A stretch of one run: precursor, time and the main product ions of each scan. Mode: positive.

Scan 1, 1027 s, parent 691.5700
184.0690:100 185.0421:26 186.0766:7 593.6201:2 672.6730:5 673.6360:10

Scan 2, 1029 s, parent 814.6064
146.9820:34 184.0735:9 513.2393:4 609.4890:20 631.4703:100 755.4630:15

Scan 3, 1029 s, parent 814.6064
629.6571:4 631.5295:10 755.5623:100 756.6132:23

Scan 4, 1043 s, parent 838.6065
502.4307:3 524.2576:2 653.5924:100 655.2317:3 778.5793:16 779.6807:7 780.7003:78 803.6266:2 820.5960:3 829.6648:2

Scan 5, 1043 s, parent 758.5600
184.0523:100 185.0412:22 186.0433:6

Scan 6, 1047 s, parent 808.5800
184.0516:100 185.0340:17 186.0361:3

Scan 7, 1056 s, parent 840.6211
500.6030:3 502.3930:4 655.7294:6 657.5517:3 780.8242:4 781.8086:23 782.6723:100 783.5724:2 805.7004:2

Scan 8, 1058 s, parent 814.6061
95.0850:6 125.0000:5 172.0377:4 184.0737:100 203.1815:5 276.7550:5 341.3059:11 342.3118:13 343.3179:5 502.3299:26 503.3400:10 504.3462:6 526.3304:6 629.5413:31 630.5309:5 631.5374:4 696.1705:4 713.5862:4

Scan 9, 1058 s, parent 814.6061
502.4271:5 503.5206:2 504.4915:2 544.4973:5 627.6966:10 628.6702:15 629.6671:100 672.7464:5 673.6987:24 674.7473:2 754.6608:3 755.7422:8 756.7074:82 779.6057:5 782.8977:2 796.6853:2 797.7734:3

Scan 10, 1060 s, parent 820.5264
162.9559:100 184.0736:28 185.0770:4 319.1952:7 542.2911:4 599.5046:18 637.4661:2 761.4506:38 820.5203:15

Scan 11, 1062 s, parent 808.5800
184.0638:100 185.0479:17 186.0741:3 623.5892:2 624.5968:6 747.6577:10 748.6149:60 749.5776:18

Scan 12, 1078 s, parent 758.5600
184.0466:100 185.0245:24 186.0419:7

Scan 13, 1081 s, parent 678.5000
133.0861:5 184.0736:100 209.1909:2 247.2046:3 291.2326:4 311.2949:7 323.2566:5 419.8451:3 535.4724:8 536.4764:12 537.4792:96 655.6991:2 678.5006:11

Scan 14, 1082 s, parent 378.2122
97.1318:32 99.1383:53 101.1262:14 111.1289:17 113.0970:23 115.1114:36 123.1009:24 141.0381:28 157.2073:49 195.0568:17 248.2330:34 290.3095:17 318.2111:22 342.3951:13 343.3045:18 359.3597:23 360.2854:94 361.1917:100

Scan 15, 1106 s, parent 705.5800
124.9999:4 184.0735:100 185.0771:24 186.0778:10

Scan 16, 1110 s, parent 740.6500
184.0651:100 185.0076:22 186.0105:7 599.5117:3 710.7849:12 721.6797:6 722.7067:12

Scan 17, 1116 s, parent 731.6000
184.1397:100 185.0943:31 186.1230:10 682.1976:4 713.7132:21

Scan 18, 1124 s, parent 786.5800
120.9661:3 124.9999:4 164.0084:4 184.0735:100 185.0771:39 186.0778:36 187.0816:7 623.5034:4 645.4859:15

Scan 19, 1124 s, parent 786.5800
184.0720:100 185.0527:38 186.0481:35 187.0244:7 645.5445:42 663.7059:4 743.5436:53

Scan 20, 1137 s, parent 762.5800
125.0000:5 184.0736:100 185.0772:44 186.0779:45 187.0815:10

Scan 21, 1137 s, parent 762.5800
184.0463:100 185.0742:51 186.0803:48 187.0847:12

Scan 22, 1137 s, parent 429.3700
149.1905:4 163.1380:21 165.0717:100 175.1310:6 177.0861:4 189.1187:4 191.1148:7 201.1151:4 205.1412:22 219.1082:11 233.1490:5 261.2042:4 303.2871:4 359.3028:4 373.3131:4 401.3459:22 411.3753:28 429.3764:37

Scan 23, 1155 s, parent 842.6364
146.9819:31 184.0735:40 455.2490:2 513.2401:4 637.5203:20 643.9746:2 659.5015:100 694.3376:2 711.2139:2 783.4948:17

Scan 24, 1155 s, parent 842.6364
659.6259:11 783.5797:100 784.6413:32

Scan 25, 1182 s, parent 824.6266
125.0007:4 162.9556:18 164.9531:6 172.0320:4 184.0734:100 185.0775:14 186.0767:6 198.0894:21 232.8169:3 435.5214:3 456.7049:4 585.1124:3 630.3214:3 673.4249:3 726.1504:3 728.1073:4 741.1495:4 765.4719:14

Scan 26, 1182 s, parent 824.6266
184.0909:5 544.4036:9 641.5298:5 683.1971:2 764.5858:14 765.5672:100 766.6766:15 792.7098:3

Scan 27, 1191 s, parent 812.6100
184.0926:100 185.0436:17 752.5928:4 769.5427:6

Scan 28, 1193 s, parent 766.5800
184.0784:28 526.4149:3 625.6069:100 705.6790:6 706.6082:59 707.5601:24

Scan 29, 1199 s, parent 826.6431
184.0735:100 238.1880:6 274.0972:6 531.6876:7 564.3757:7 580.2453:7 607.4727:7 608.2112:8 613.5527:7 815.5360:6

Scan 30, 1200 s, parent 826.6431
184.1688:12 462.4263:7 463.5409:3 464.4597:4 495.8402:4 643.5407:5 764.7677:7 766.4959:8 767.6207:44 768.7344:43 791.5181:12 794.7228:6 796.1223:4 797.1125:5 808.6201:8 809.6152:6 817.2690:4 826.6467:100

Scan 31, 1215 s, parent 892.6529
490.4943:2 760.8344:19 761.7061:89 833.6951:6 834.7103:100 874.7653:5

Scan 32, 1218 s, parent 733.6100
184.0909:100 185.0588:27 186.1014:10 715.6770:17

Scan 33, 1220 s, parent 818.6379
184.0699:21 478.4024:4 479.5015:2 504.4468:3 635.5494:3 675.7776:3 676.8973:3 689.9791:9 690.9625:4 758.6175:3 759.6389:24 760.7611:100 801.6837:3

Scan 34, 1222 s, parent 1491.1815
731.7150:49 745.6854:3 760.7030:69 774.7147:8 943.7523:100

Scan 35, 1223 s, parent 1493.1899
731.7067:38 732.7165:47 733.7314:22 746.8459:4 747.7440:2 760.7594:47 761.8055:72 762.8224:26 774.8889:6 775.7777:7 776.9086:3 915.9122:3 943.8164:54 944.8298:100 945.8054:54

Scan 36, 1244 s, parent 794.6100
184.0865:94 651.8262:15 652.6979:97 653.6345:100 734.6343:22 735.6397:8

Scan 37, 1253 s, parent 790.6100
124.9999:4 184.0736:100 185.0772:39 186.0778:41 187.0814:8

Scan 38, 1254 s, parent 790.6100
184.0470:100 185.0386:43 186.0536:42 187.0443:9 188.0231:2

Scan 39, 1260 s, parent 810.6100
125.0000:2 146.9820:17 184.0736:100 185.0773:3 604.5393:7 605.5425:2 625.5173:4 626.5213:22 627.5247:8 750.5142:15 751.5175:7

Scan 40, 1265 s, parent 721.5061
184.0544:100 185.1653:29 186.0824:7 255.3155:7 280.2498:12 480.4556:6 489.2883:7 497.5641:7 535.3478:7 589.5572:7 593.4119:5 596.6078:8 597.6517:11 661.5314:13 663.5256:20 685.3852:7 703.6451:24 704.6310:5

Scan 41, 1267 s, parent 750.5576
125.0003:3 146.9819:7 184.0736:100 185.0771:22 186.0781:8 387.2895:6 626.5199:3

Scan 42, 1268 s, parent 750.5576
184.0610:100 185.0904:20 186.0542:3 361.3391:2 364.2683:23 387.3459:8 390.3630:9 392.3572:6 609.7341:3 625.6541:44 626.6425:38 651.6321:6 663.5237:13 706.7128:5 707.6672:4 732.6776:9

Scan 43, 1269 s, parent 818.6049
184.0417:100 508.4166:3 550.3319:14 633.6191:5 675.4282:2 676.5954:4 677.5829:6 758.5797:6 759.5681:40 774.6733:5 775.5422:4

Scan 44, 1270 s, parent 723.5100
184.0357:22 185.1915:17 186.1657:15 576.7173:8 593.3106:8 598.7382:15 599.6049:54 603.8486:9 605.5787:8 625.7246:32 635.6658:7 663.4338:52 664.5740:100 679.5402:7 705.7211:48 706.8111:17 714.5634:11 715.2230:7

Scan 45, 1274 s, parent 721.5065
124.9999:2 184.0735:100 185.0771:24 186.0779:14

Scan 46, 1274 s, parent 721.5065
184.0518:100 185.0574:28 186.0866:19 283.2273:3 479.4286:3 480.4857:4 481.4241:2 519.3503:3 591.3890:2 597.6069:4 663.5148:2 703.1190:4 703.9949:6

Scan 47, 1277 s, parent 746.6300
184.0974:100 185.0635:20 186.0995:3 506.3361:2 603.6302:5 604.7033:8 605.6315:52 728.6248:9

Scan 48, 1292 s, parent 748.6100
184.0441:100 185.0362:20 186.0164:4 748.6152:3

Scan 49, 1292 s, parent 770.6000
184.0688:59 504.3774:4 530.4719:2 629.6089:7 709.8319:13 710.5895:100 711.5440:37

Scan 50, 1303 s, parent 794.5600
146.9820:15 164.0085:5 184.0736:100 341.3053:3 589.5560:7 610.5256:2 611.5380:6 630.5542:2 652.5348:5 653.5507:82 734.5200:19 735.5284:30 750.5148:2

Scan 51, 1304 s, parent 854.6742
490.3751:15 492.4886:41 494.3729:19 520.4565:13 589.3817:10 671.6459:22 713.4780:11 769.6627:15 793.8701:16 794.6523:24 795.6222:70 796.7722:100 811.7507:10 818.7780:22 819.7736:26 823.0195:13 836.6247:59 837.6725:61

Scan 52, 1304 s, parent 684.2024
147.0659:7 149.0452:35 207.0327:9 221.0848:46 223.0638:7 225.0434:31 239.0953:15 266.2846:14 266.9998:10 281.0516:19 285.0101:24 299.0623:16 341.0184:100 355.0707:63 359.0291:91 400.9855:16 429.0894:29 475.0040:7

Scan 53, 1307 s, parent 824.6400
184.0271:100 185.0402:22 186.0528:8 506.3932:4 641.6661:5 681.8127:9 682.4797:5 764.6071:11 765.5799:30 781.6374:7 794.4940:2 824.6440:22

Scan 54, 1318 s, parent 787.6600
184.0075:100 185.0739:21 186.0646:8 768.7831:5 769.7404:19

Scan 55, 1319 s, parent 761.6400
184.0667:100 185.0761:28 186.0575:10 743.0239:3 743.8328:20

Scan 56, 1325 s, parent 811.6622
184.1489:100 185.0165:6 627.6616:4 628.6369:8 629.6161:3 751.7480:23 752.6241:56 753.5245:15 754.5482:2 793.7485:16 794.7083:10

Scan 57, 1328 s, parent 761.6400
184.0449:100 185.0514:29 186.0664:8 742.8483:3 743.7293:19 761.6349:17

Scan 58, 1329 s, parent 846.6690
184.0515:7 527.1133:2 661.7491:25 787.6058:84 788.6683:100 816.3517:15 817.3082:4 828.6647:3 829.4443:4 833.8431:2

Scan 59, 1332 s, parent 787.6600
184.0808:100 185.0388:20 186.0724:7 768.7717:5 769.7424:17

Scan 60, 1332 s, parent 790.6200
184.0551:100 185.0424:17 186.0485:4 666.6720:8

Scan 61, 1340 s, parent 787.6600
184.0655:100 185.0745:20 186.0446:7 663.7543:2 768.6920:6 769.8025:16

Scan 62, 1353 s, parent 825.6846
184.0576:100 184.9863:4 642.5860:2 765.6326:11 766.6149:20 795.5291:5 796.3810:5 807.6981:19

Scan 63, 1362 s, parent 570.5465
135.1294:16 225.2639:90 299.2852:100 328.3819:36 553.4995:24

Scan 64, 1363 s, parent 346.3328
79.0400:3 81.0850:6 93.0818:3 95.1140:8 96.1320:5 98.0803:5 107.0812:4 112.1429:3 121.1119:18 122.1566:4 123.0907:4 135.0977:22 137.1613:3 149.1411:11 150.1321:3 272.3169:100 290.3376:7 328.3235:6

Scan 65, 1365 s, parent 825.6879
184.0952:100 185.0296:2 765.6694:8 766.6625:17 807.7274:21

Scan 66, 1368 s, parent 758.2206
147.0657:10 149.0450:53 167.0554:7 184.0735:100 198.0890:11 221.0845:39 225.0432:26 239.0950:13 281.0513:75 285.0098:12 299.0620:60 326.9664:9 341.0180:51 344.9766:16 355.0704:34 359.0287:46 415.0370:43 429.0896:11

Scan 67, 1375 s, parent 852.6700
184.0933:100 185.0588:21 186.0679:6 668.6859:3 669.6895:2 792.7685:14 793.7471:33 809.6642:3 822.2823:4

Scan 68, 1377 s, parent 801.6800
184.0957:100 185.0558:14 198.0763:3 782.7966:13 783.7853:7

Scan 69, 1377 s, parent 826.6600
184.1316:100 185.0738:20 186.0594:5 198.0865:3 766.7963:4 767.7811:4 783.6738:2 796.6174:25 797.3264:7

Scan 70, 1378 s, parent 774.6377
184.0428:100 185.0176:9 198.0505:6 757.7507:3 774.6466:67

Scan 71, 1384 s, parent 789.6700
184.0115:100 185.0313:18 186.0225:4 212.0609:7 642.6910:3 643.7482:15 664.6695:15 665.6785:32 745.6224:4 746.6971:5 770.7563:11 771.7286:13 789.6586:77

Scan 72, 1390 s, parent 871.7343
556.6735:4 573.5080:4 633.5036:13 687.7407:11 688.6057:100 689.6205:8 811.8007:4 812.6230:75 813.7254:27 814.7864:5 827.7440:6 835.8024:4 836.6982:6 840.5416:4 842.2631:4 853.1146:10 853.7994:15 854.6566:10

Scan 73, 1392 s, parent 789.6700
184.0918:100 185.0178:17 186.0315:3 770.7247:16 771.7450:7

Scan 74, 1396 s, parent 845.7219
184.0070:36 460.3220:12 606.2120:14 607.4131:37 630.6965:18 662.6597:34 676.2332:11 683.6838:22 785.5442:12 786.6622:35 787.7284:11 809.7925:19 816.1128:80 816.7927:70 827.7520:100 828.7095:14 836.1596:21 837.0139:9

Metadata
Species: Homo sapiens
Mass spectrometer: LTQ Velos ETD
Preparation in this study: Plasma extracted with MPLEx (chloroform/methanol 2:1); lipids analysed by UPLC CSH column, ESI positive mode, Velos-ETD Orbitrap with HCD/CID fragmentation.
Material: blood plasma
Method: LC-MS/MS lipidomics, positive mode
Dataset: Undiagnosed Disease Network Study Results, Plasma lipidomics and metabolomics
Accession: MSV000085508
